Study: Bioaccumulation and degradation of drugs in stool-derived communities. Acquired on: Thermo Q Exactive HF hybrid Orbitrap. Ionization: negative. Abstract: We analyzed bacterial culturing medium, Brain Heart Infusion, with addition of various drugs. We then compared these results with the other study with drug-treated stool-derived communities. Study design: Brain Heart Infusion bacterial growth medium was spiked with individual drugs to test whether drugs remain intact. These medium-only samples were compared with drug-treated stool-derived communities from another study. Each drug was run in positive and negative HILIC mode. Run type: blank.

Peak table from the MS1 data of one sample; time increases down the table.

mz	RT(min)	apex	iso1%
381.0365	1.17	3.2e4	-
189.0765	1.17	3.0e4	-
126.0190	1.17	2.6e4	-
258.8191	1.17	4.7e4	-
159.1021	1.17	3.8e4	-
333.8387	1.17	3.7e4	-
333.0006	1.17	3.0e4	-
431.0330	1.17	2.8e4	-
425.0255	1.17	2.7e4	-
363.0092	1.17	2.5e4	-
353.0053	1.18	2.8e4	-
212.9158	1.18	2.7e4	-
219.8452	1.18	6.8e4	-
233.0042	1.18	4.4e4	-
415.0413	1.18	3.0e4	-
117.0150	1.18	2.2e4	-
221.8423	1.19	3.8e4	-
433.0486	1.19	3.4e4	-
465.0381	1.19	2.8e4	-
161.0025	1.19	2.8e4	-
259.8164	1.19	1.6e5	-
317.8304	1.19	1.2e5	-
275.0147	1.19	3.2e4	-
102.9311	1.19	3.1e4	-
320.9989	1.19	3.1e4	-
383.0345	1.19	3.0e4	-
232.8788	1.19	2.9e4	-
329.0053	1.19	2.8e4	-
191.9280	1.19	2.8e4	-
349.0496	1.19	2.5e4	-
401.0249	1.20	4.2e4	-
379.0222	1.20	3.4e4	-
477.0383	1.20	3.2e4	-
247.0823	1.20	2.8e4	-
357.0184	1.20	2.7e4	-
112.6482	1.20	2.5e4	-
137.0237	1.20	1.4e5	-
117.9183	1.20	3.9e4	-
153.0161	1.20	3.2e4	-
122.9748	1.21	3.1e4	-
130.0865	1.21	3.0e4	-
435.0278	1.21	3.5e4	-
298.9431	1.21	2.9e4	-
246.9553	1.21	2.9e4	-
202.9974	1.22	3.2e4	-
197.0026	1.22	3.0e4	-
215.0923	1.22	2.9e4	-
417.0187	1.22	3.5e4	-
451.0221	1.22	2.1e4	-
192.9925	1.23	3.0e4	-
92.0245	1.23	2.5e4	-
293.1761	1.23	7.9e4	-
393.0189	1.23	4.6e4	-
219.0448	1.23	3.1e4	-
161.8419	1.23	3.0e4	-
188.9840	1.23	2.7e4	-
399.0462	1.23	2.2e4	-
128.0094	1.24	8.2e4	-
377.0244	1.24	4.0e4	-
153.0299	1.24	4.0e4	-
234.1579	1.24	3.6e4	-
163.8389	1.24	3.5e4	-
451.0396	1.24	3.4e4	-
120.9899	1.24	3.2e4	-
213.0379	1.24	2.8e4	-
155.8736	1.24	2.7e4	-
295.0412	1.24	2.6e4	-
139.0010	1.24	2.4e4	-
250.1449	1.24	4.2e4	-
345.0378	1.24	3.8e4	-
126.0301	1.24	2.9e4	-
178.9035	1.24	2.7e4	-
129.0298	1.25	7.4e4	-
222.9997	1.25	6.3e4	-
293.0248	1.25	4.0e4	-
383.0344	1.25	3.2e4	-
192.9325	1.25	3.2e4	-
377.0067	1.25	3.1e4	-
431.0523	1.25	3.1e4	-
118.9256	1.25	2.9e4	-
134.0135	1.25	2.8e4	-
237.0154	1.25	2.8e4	-
199.8866	1.25	2.7e4	-
383.0514	1.25	2.5e4	-
212.9157	1.25	2.3e4	-
175.0607	1.25	1.4e5	-
127.0506	1.25	4.9e4	-
433.0125	1.25	4.1e4	-
477.0383	1.25	3.5e4	-
329.0053	1.25	3.3e4	-
297.0176	1.25	3.3e4	-
232.8791	1.25	2.3e4	-
145.9229	1.26	8.4e4	-
278.1877	1.26	5.0e4	-
375.8448	1.26	4.3e4	-
252.9942	1.26	4.1e4	-
153.0551	1.26	3.9e4	-
275.9061	1.26	3.7e4	-
118.9243	1.26	3.2e4	-
137.9859	1.26	2.9e4	-
